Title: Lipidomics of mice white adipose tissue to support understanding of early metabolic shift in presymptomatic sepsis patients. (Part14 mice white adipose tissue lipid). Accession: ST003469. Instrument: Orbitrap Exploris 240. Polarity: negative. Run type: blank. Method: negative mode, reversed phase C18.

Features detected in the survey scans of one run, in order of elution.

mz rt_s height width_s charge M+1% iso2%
848.059 196 3.9e4 5 1 68 65
384.875 196 2.8e4 9 - - -
954.233 197 3.0e4 21 - - -
251.787 197 2.4e4 14 - - -
821.064 198 2.8e4 22 - - -
250.848 198 2.4e4 5 - - -
371.840 198 2.4e4 13 - - -
309.895 199 3.3e4 54 - - -
511.962 199 2.7e4 41 - - -
299.919 199 2.3e4 25 - - -
514.893 199 3.0e4 21 - - -
563.834 199 2.7e4 13 - - -
535.289 199 2.5e4 10 - - -
496.103 200 5.1e4 62 - - -
342.825 200 2.6e4 19 - - -
1025.253 201 3.2e4 49 - - -
262.857 201 2.8e4 46 - - -
523.988 201 2.6e4 6 - - -
281.950 201 2.5e4 24 - - -
326.904 202 3.8e4 16 - - -
774.809 202 2.5e4 9 - - -
272.959 202 2.5e4 57 - - -
573.789 202 3.6e4 27 - - -
254.924 202 2.5e4 12 - - -
579.805 202 2.3e4 6 - - -
679.945 203 6.0e4 3 - - -
683.941 203 3.5e4 3 - - -
710.031 203 3.2e4 4 - - -
304.940 203 3.0e4 46 - - -
465.247 203 2.8e4 85 - - -
361.970 203 2.3e4 9 - - -
597.011 204 3.3e4 7 - - -
1027.253 204 2.8e4 24 - - -
954.233 204 2.3e4 5 - - -
609.826 204 2.3e4 15 - - -
672.026 205 3.0e4 22 - - -
331.979 205 3.2e4 16 - - -
460.875 205 3.1e4 22 - - -
606.195 205 2.4e4 22 - - -
884.052 207 3.2e4 10 - - -
254.917 207 2.4e4 12 - - -
565.281 207 3.3e4 110 - - -
214.783 207 2.3e4 9 - - -
628.806 208 2.9e4 16 - - -
436.877 208 2.3e4 11 - - -
277.821 209 2.9e4 39 - - -
213.872 209 2.8e4 18 - - -
439.888 210 3.3e4 42 - - -
680.756 210 3.1e4 9 - - -
566.774 210 2.3e4 16 - - -
748.746 211 2.4e4 5 - - -
212.929 211 2.5e4 49 - - -
208.837 211 2.5e4 14 - - -
312.738 211 2.4e4 8 - - -
267.847 212 3.9e4 5 - - -
412.192 212 2.5e4 34 - - -
208.936 212 2.3e4 12 - - -
954.233 213 2.9e4 10 - - -
457.879 213 2.8e4 33 - - -
569.846 213 2.7e4 11 - - -
626.253 213 2.5e4 27 - - -
589.833 214 2.9e4 6 - - -
466.161 214 2.9e4 19 - - -
367.906 214 2.7e4 21 - - -
686.773 214 2.6e4 18 - - -
211.949 214 2.4e4 17 - - -
514.164 215 4.4e4 59 - - -
508.122 215 2.3e4 12 - - -
551.800 215 3.4e4 20 - - -
735.020 215 2.7e4 11 - - -
257.955 216 2.3e4 9 - - -
500.141 217 3.1e4 46 - - -
661.000 217 2.4e4 10 - - -
389.891 217 3.2e4 50 - - -
671.029 218 2.5e4 14 - - -
227.931 218 2.5e4 12 - - -
634.760 219 2.9e4 40 - - -
680.757 219 2.7e4 5 - - -
581.140 219 2.4e4 6 - - -
424.818 220 2.3e4 6 - - -
490.112 221 2.8e4 7 - - -
564.148 221 2.4e4 9 - - -
508.121 222 2.4e4 4 - - -
544.184 223 3.2e4 67 - - -
395.908 223 2.6e4 38 - - -
492.898 223 2.5e4 27 - - -
299.919 223 2.4e4 26 - - -
202.073 223 2.3e4 11 - - -
850.007 224 4.5e4 3 - - -
867.129 224 4.3e4 4 - - -
816.072 224 3.2e4 3 - - -
229.881 224 3.1e4 27 - - -
721.148 224 3.0e4 3 - - -
870.049 224 2.9e4 4 - - -
831.043 224 5.8e4 4 1 77 95
719.149 224 4.4e4 5 - - -
817.072 224 2.9e4 3 - - -
227.493 224 2.6e4 14 - - -
328.881 224 2.5e4 12 - - -
886.053 225 3.5e4 8 - - -
868.049 225 2.8e4 3 - - -
541.839 226 4.0e4 79 - - -
722.795 226 3.5e4 41 - - -
551.800 226 3.0e4 10 - - -
514.833 226 2.5e4 8 - - -
683.172 227 2.9e4 9 - - -
521.846 228 2.9e4 19 - - -
458.129 228 2.6e4 17 - - -
515.115 228 2.4e4 7 - - -
492.831 229 2.7e4 32 - - -
621.788 229 2.6e4 17 - - -
329.085 229 2.3e4 15 - - -
576.175 230 2.6e4 49 - - -
384.875 231 2.6e4 21 - - -
535.289 231 2.4e4 28 - - -
222.811 232 3.5e4 15 - - -
603.810 232 3.0e4 9 - - -
661.001 232 2.4e4 3 - - -
644.788 232 3.2e4 20 - - -
258.916 232 2.6e4 15 - - -
223.848 232 2.5e4 48 - - -
748.744 233 2.9e4 9 - - -
277.821 233 2.9e4 15 - - -
354.913 233 2.5e4 13 - - -
304.942 234 2.8e4 6 - - -
281.854 234 2.7e4 4 - - -
381.859 234 2.7e4 76 - - -
598.008 234 2.6e4 11 - - -
586.982 234 2.5e4 9 - - -
211.949 235 2.8e4 19 - - -
373.953 235 2.4e4 6 - - -
208.936 236 3.0e4 36 - - -
609.825 236 2.3e4 7 - - -
385.892 236 2.3e4 33 - - -
588.820 236 2.4e4 14 - - -
954.235 237 2.6e4 3 - - -
1025.253 238 3.3e4 13 - - -
569.846 238 2.6e4 19 - - -
273.881 238 2.5e4 17 - - -
566.836 238 2.9e4 15 - - -
323.900 239 3.5e4 16 - - -
1027.253 239 2.5e4 9 - - -
443.831 240 2.8e4 35 - - -
635.759 240 2.4e4 5 - - -
316.948 240 3.3e4 92 - - -
514.832 240 2.9e4 3 - - -
411.881 240 2.8e4 36 - - -
671.796 240 2.3e4 10 - - -
383.189 241 4.5e4 5 - - -
500.141 241 3.1e4 27 - - -
402.163 241 2.9e4 7 - - -
442.110 241 2.9e4 5 - - -
210.884 241 2.6e4 9 - - -
305.899 241 2.4e4 7 - - -
892.084 242 2.5e4 8 - - -
258.819 242 2.4e4 7 - - -
514.893 242 3.5e4 54 - - -
384.196 242 3.0e4 5 - - -
564.148 242 2.6e4 4 - - -
508.816 242 2.5e4 15 - - -
336.931 242 2.5e4 7 - - -
355.158 242 2.4e4 14 - - -
299.905 243 4.2e4 73 - - -
241.883 243 3.4e4 15 - - -
626.253 243 3.1e4 28 - - -
822.064 243 2.7e4 10 - - -
306.919 243 2.4e4 43 - - -
227.796 244 4.8e4 19 - - -
924.074 244 2.7e4 3 - - -
447.972 244 2.4e4 24 - - -
214.783 244 2.5e4 7 - - -
1026.254 245 3.2e4 56 - - -
644.788 245 2.7e4 38 - - -
460.875 245 2.6e4 33 - - -
405.863 245 2.5e4 21 - - -
247.840 246 2.5e4 21 - - -
508.122 246 3.0e4 34 - - -
720.002 247 5.3e4 4 1 67 -
718.004 247 4.4e4 4 - - -
491.359 247 2.9e4 55 - - -
719.005 248 4.1e4 3 - - -
728.034 248 3.3e4 3 - - -
586.981 248 2.6e4 21 - - -
748.051 248 4.9e4 5 - - -
693.791 248 2.5e4 7 - - -
750.049 249 4.9e4 5 - - -
739.156 249 2.8e4 3 - - -
1025.255 249 2.7e4 9 - - -
774.809 249 2.6e4 13 - - -
635.759 250 2.4e4 7 - - -
244.849 250 2.4e4 20 - - -
634.761 251 2.5e4 5 - - -
246.965 251 2.4e4 11 - - -
1027.252 252 2.6e4 20 - - -
651.104 253 3.4e4 11 - - -
213.870 253 3.3e4 37 - - -
880.214 253 3.2e4 32 - - -
203.060 253 2.6e4 5 - - -
241.883 254 2.7e4 10 - - -
238.858 254 2.6e4 11 - - -
